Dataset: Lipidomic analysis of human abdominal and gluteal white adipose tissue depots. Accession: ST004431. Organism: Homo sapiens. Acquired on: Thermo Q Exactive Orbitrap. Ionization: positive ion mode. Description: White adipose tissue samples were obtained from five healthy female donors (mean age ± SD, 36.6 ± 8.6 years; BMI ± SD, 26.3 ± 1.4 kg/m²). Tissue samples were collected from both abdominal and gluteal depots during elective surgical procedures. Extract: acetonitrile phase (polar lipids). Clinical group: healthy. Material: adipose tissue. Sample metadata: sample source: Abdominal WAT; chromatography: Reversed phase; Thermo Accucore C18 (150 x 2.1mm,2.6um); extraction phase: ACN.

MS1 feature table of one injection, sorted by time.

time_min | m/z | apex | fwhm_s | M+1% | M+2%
23.24 | 761.2218 | 5.1e4 | 24 | - | -
23.24 | 464.9127 | 4.8e4 | 24 | - | -
23.24 | 336.2390 | 4.7e4 | 45 | - | -
23.24 | 383.3165 | 4.4e4 | 24 | - | -
23.29 | 857.7590 | 2.7e5 | 16 | 61 | -
23.29 | 504.3215 | 6.3e4 | 112 | - | -
23.29 | 432.9195 | 5.8e4 | 149 | - | -
23.29 | 356.2895 | 5.0e4 | 77 | - | -
23.29 | 556.9445 | 5.0e4 | 75 | - | -
23.29 | 554.4636 | 4.8e4 | 59 | - | -
23.29 | 820.7801 | 4.7e4 | 24 | - | -
23.33 | 684.6145 | 5.7e4 | 75 | - | -
23.33 | 396.9080 | 4.7e4 | 24 | - | -
23.33 | 714.4706 | 4.1e4 | 24 | - | -
23.33 | 711.8243 | 4.1e4 | 35 | - | -
23.38 | 281.2119 | 5.3e4 | 48 | - | -
23.38 | 417.3023 | 5.1e4 | 43 | - | -
23.38 | 303.2900 | 4.5e4 | 53 | - | -
23.42 | 372.1368 | 6.1e4 | 88 | - | -
23.42 | 448.3518 | 5.3e4 | 62 | - | -
23.42 | 359.8596 | 5.3e4 | 112 | - | -
23.42 | 362.2909 | 5.2e4 | 37 | - | -
23.42 | 299.1479 | 4.9e4 | 35 | - | -
23.42 | 606.7889 | 4.7e4 | 27 | - | -
23.42 | 852.7330 | 4.5e4 | 48 | - | -
23.51 | 255.9789 | 4.5e4 | 19 | - | -
23.51 | 585.4783 | 4.4e4 | 35 | - | -
23.56 | 391.3420 | 4.6e4 | 77 | - | -
23.56 | 557.8648 | 4.0e4 | 27 | - | -
23.60 | 450.3590 | 6.6e4 | 75 | - | -
23.64 | 846.4867 | 5.2e4 | 51 | - | -
23.69 | 303.1397 | 4.7e4 | 19 | - | -
23.74 | 932.8669 | 1.3e5 | 16 | 59 | -
23.74 | 937.8222 | 1.0e5 | 19 | - | -
23.74 | 381.2258 | 5.9e4 | 56 | - | -
23.74 | 659.5155 | 4.9e4 | 48 | - | -
23.74 | 453.1670 | 4.8e4 | 13 | - | -
23.78 | 476.9063 | 4.7e4 | 16 | - | -
23.82 | 329.3616 | 4.9e4 | 40 | - | -
23.82 | 558.5110 | 4.8e4 | 19 | - | -
23.82 | 714.4703 | 4.5e4 | 21 | - | -
23.87 | 820.7406 | 6.4e4 | 75 | - | -
23.87 | 830.8084 | 5.7e4 | 13 | - | -
23.87 | 288.9559 | 4.7e4 | 30 | - | -
23.87 | 272.2227 | 4.4e4 | 29 | - | -
23.91 | 264.9290 | 4.9e4 | 80 | - | -
23.96 | 528.9136 | 5.3e4 | 72 | - | -
23.96 | 683.6035 | 4.7e4 | 35 | - | -
23.96 | 396.9082 | 4.2e4 | 21 | - | -
23.96 | 726.6258 | 4.1e4 | 32 | - | -
24.00 | 906.8544 | 2.3e5 | 16 | 76 | -
24.00 | 911.8060 | 2.2e5 | 16 | 70 | -
24.00 | 298.2463 | 6.0e4 | 144 | - | -
24.00 | 415.2122 | 4.3e4 | 24 | - | -
24.00 | 344.2994 | 4.1e4 | 27 | - | -
24.05 | 296.2310 | 5.7e4 | 19 | - | -
24.05 | 465.3627 | 4.7e4 | 19 | - | -
24.05 | 372.1368 | 4.4e4 | 13 | - | -
24.09 | 390.3226 | 5.0e4 | 53 | - | -
24.09 | 325.2379 | 5.0e4 | 53 | - | -
24.13 | 601.5246 | 7.9e4 | 266 | - | -
24.13 | 260.9496 | 4.9e4 | 19 | - | -
24.18 | 853.7310 | 5.6e4 | 21 | - | -
24.18 | 336.2389 | 5.0e4 | 24 | - | -
24.18 | 532.8830 | 4.6e4 | 27 | - | -
24.22 | 450.3589 | 6.3e4 | 53 | - | -
24.22 | 267.2326 | 4.8e4 | 16 | - | -
24.22 | 593.4436 | 4.5e4 | 21 | - | -
24.22 | 345.2645 | 4.3e4 | 16 | - | -
24.27 | 880.8330 | 1.1e5 | 21 | - | -
24.27 | 885.7905 | 8.5e4 | 11 | - | -
24.27 | 406.9538 | 6.0e4 | 275 | - | -
24.27 | 255.1961 | 5.6e4 | 245 | - | -
24.31 | 286.9079 | 5.0e4 | 53 | - | -
24.31 | 833.2431 | 4.8e4 | 72 | - | -
24.35 | 341.0944 | 5.5e4 | 32 | - | -
24.35 | 329.1599 | 4.6e4 | 24 | - | -
24.40 | 688.5230 | 5.7e4 | 112 | - | -
24.44 | 888.7671 | 5.9e4 | 191 | - | -
24.49 | 537.1679 | 5.7e4 | 96 | - | -
24.49 | 369.4295 | 5.2e4 | 27 | - | -
24.49 | 874.7874 | 5.2e4 | 24 | - | -
24.49 | 726.6254 | 5.1e4 | 40 | - | -
24.49 | 296.2310 | 5.0e4 | 42 | - | -
24.49 | 886.7684 | 4.7e4 | 21 | - | -
24.49 | 252.2043 | 4.3e4 | 27 | - | -
24.53 | 659.5154 | 6.4e4 | 35 | - | -
24.53 | 767.7859 | 4.6e4 | 50 | - | -
24.58 | 684.6140 | 5.1e4 | 69 | - | -
24.58 | 271.1158 | 4.9e4 | 16 | - | -
24.62 | 357.2043 | 4.6e4 | 112 | - | -
24.62 | 761.2221 | 4.2e4 | 16 | - | -
24.66 | 436.8588 | 5.5e4 | 133 | - | -
24.66 | 415.1066 | 4.3e4 | 16 | - | -
24.71 | 863.7541 | 5.2e4 | 48 | - | -
24.71 | 299.1477 | 5.0e4 | 72 | - | -
24.71 | 272.2226 | 4.6e4 | 29 | - | -
24.71 | 454.8666 | 4.4e4 | 42 | - | -
24.75 | 328.2571 | 5.2e4 | 53 | - | -
24.80 | 280.2358 | 5.2e4 | 136 | - | -
24.80 | 582.8638 | 4.3e4 | 19 | - | -
24.84 | 446.3487 | 5.7e4 | 125 | - | -
24.84 | 372.1673 | 5.1e4 | 24 | - | -
24.84 | 674.7760 | 4.6e4 | 24 | - | -
24.89 | 685.4946 | 5.1e4 | 32 | - | -
24.89 | 329.3615 | 4.8e4 | 66 | - | -
24.93 | 286.9077 | 6.1e4 | 24 | - | -
24.93 | 356.2894 | 5.5e4 | 74 | - | -
24.93 | 820.7407 | 4.7e4 | 27 | - | -
24.93 | 461.3654 | 4.6e4 | 19 | - | -
24.93 | 810.7528 | 4.5e4 | 45 | - | -
24.93 | 703.8687 | 4.2e4 | 27 | - | -
24.98 | 853.7313 | 5.0e4 | 37 | - | -
25.02 | 369.4293 | 5.2e4 | 42 | - | -
25.02 | 362.2909 | 4.6e4 | 21 | - | -
25.06 | 325.2006 | 5.7e4 | 58 | - | -
25.06 | 263.1649 | 5.3e4 | 112 | - | -
25.06 | 341.0944 | 4.6e4 | 61 | - | -
25.15 | 542.9292 | 6.2e4 | 272 | - | -
25.15 | 476.3308 | 5.8e4 | 208 | - | -
25.15 | 391.3420 | 4.6e4 | 24 | - | -
25.15 | 328.2570 | 4.6e4 | 32 | - | -
25.20 | 427.2464 | 6.4e4 | 336 | - | -
25.20 | 270.3162 | 5.7e4 | 162 | - | -
25.20 | 601.4723 | 5.3e4 | 176 | - | -
25.29 | 820.7798 | 5.9e4 | 114 | - | -
25.29 | 558.5111 | 5.1e4 | 72 | - | -
25.29 | 683.6030 | 4.9e4 | 61 | - | -
25.33 | 528.9135 | 6.0e4 | 112 | - | -
25.33 | 974.8148 | 5.8e4 | 35 | - | -
25.33 | 341.2690 | 5.5e4 | 35 | - | -
25.37 | 300.2176 | 5.5e4 | 117 | - | -
25.37 | 408.9183 | 4.5e4 | 32 | - | -
25.42 | 770.8526 | 2.2e5 | 587 | - | -
25.42 | 325.2378 | 5.2e4 | 21 | - | -
25.42 | 699.5978 | 5.2e4 | 51 | - | -
25.42 | 907.7806 | 4.8e4 | 27 | - | -
25.42 | 344.2994 | 4.6e4 | 13 | - | -
25.42 | 272.2226 | 4.5e4 | 13 | - | -
25.42 | 614.5737 | 4.4e4 | 29 | - | -
25.46 | 390.3225 | 5.8e4 | 69 | - | -
25.46 | 392.9377 | 5.5e4 | 176 | - | -
25.46 | 481.2852 | 5.3e4 | 42 | - | -
25.51 | 688.5228 | 5.9e4 | 37 | - | -
25.51 | 261.2430 | 4.3e4 | 21 | - | -
25.55 | 567.8936 | 9.4e4 | 491 | - | -
25.55 | 767.7857 | 4.9e4 | 16 | - | -
25.55 | 803.5453 | 4.6e4 | 37 | - | -
25.55 | 532.8829 | 4.1e4 | 35 | - | -
25.59 | 363.1723 | 5.9e4 | 77 | - | -
25.59 | 633.8077 | 5.2e4 | 21 | - | -
25.64 | 635.8810 | 6.3e4 | 344 | - | -
25.64 | 830.8088 | 5.8e4 | 69 | - | -
25.64 | 852.7315 | 5.7e4 | 45 | - | -
25.64 | 714.4710 | 5.5e4 | 24 | - | -
25.64 | 879.8215 | 5.3e4 | 80 | - | -
25.64 | 724.6104 | 5.2e4 | 19 | - | -
25.64 | 726.6252 | 4.9e4 | 45 | - | -
25.64 | 696.5790 | 4.4e4 | 16 | - | -
25.64 | 582.8634 | 4.3e4 | 21 | - | -
25.64 | 810.7193 | 4.1e4 | 19 | - | -
25.68 | 906.8279 | 9.2e4 | 146 | - | -
25.68 | 575.8487 | 6.6e4 | 341 | - | -
25.68 | 846.4862 | 5.7e4 | 93 | - | -
25.68 | 325.2007 | 5.5e4 | 29 | - | -
25.68 | 267.2324 | 4.9e4 | 40 | - | -
25.68 | 326.2332 | 4.5e4 | 40 | - | -
25.73 | 333.3353 | 5.9e4 | 170 | - | -
25.73 | 402.3585 | 4.6e4 | 32 | - | -
25.73 | 711.8237 | 4.3e4 | 32 | - | -
25.77 | 964.7861 | 7.0e4 | 267 | - | -
25.77 | 703.8688 | 5.5e4 | 13 | - | -
25.77 | 460.2935 | 5.4e4 | 64 | - | -
25.77 | 454.8665 | 5.1e4 | 32 | - | -
25.82 | 489.8773 | 6.2e4 | 242 | - | -
25.82 | 261.1491 | 5.6e4 | 19 | - | -
25.82 | 296.2309 | 5.4e4 | 32 | - | -
25.82 | 461.3648 | 5.1e4 | 35 | - | -
25.82 | 627.2376 | 4.8e4 | 29 | - | -
25.82 | 615.5799 | 4.3e4 | 19 | - | -
25.86 | 896.7984 | 9.3e4 | 267 | - | -
25.86 | 464.9127 | 5.1e4 | 149 | - | -
25.86 | 974.8155 | 4.5e4 | 21 | - | -
25.86 | 353.2311 | 4.4e4 | 21 | - | -
25.90 | 643.8362 | 6.0e4 | 112 | - | -
25.90 | 905.7624 | 5.0e4 | 56 | - | -
25.90 | 550.4178 | 4.4e4 | 16 | - | -
25.95 | 886.7684 | 5.8e4 | 75 | - | -
25.95 | 436.8591 | 4.8e4 | 40 | - | -
25.99 | 625.8515 | 5.5e4 | 43 | - | -
25.99 | 633.8073 | 5.4e4 | 11 | - | -
25.99 | 509.3892 | 5.0e4 | 32 | - | -
25.99 | 385.2108 | 4.6e4 | 45 | - | -
25.99 | 761.2218 | 4.6e4 | 59 | - | -
25.99 | 317.3058 | 4.5e4 | 19 | - | -
26.04 | 432.9193 | 6.3e4 | 104 | - | -
26.04 | 853.7310 | 5.0e4 | 67 | - | -
26.04 | 876.7358 | 5.0e4 | 35 | - | -
26.04 | 315.1791 | 5.0e4 | 37 | - | -
26.04 | 457.2760 | 4.8e4 | 64 | - | -
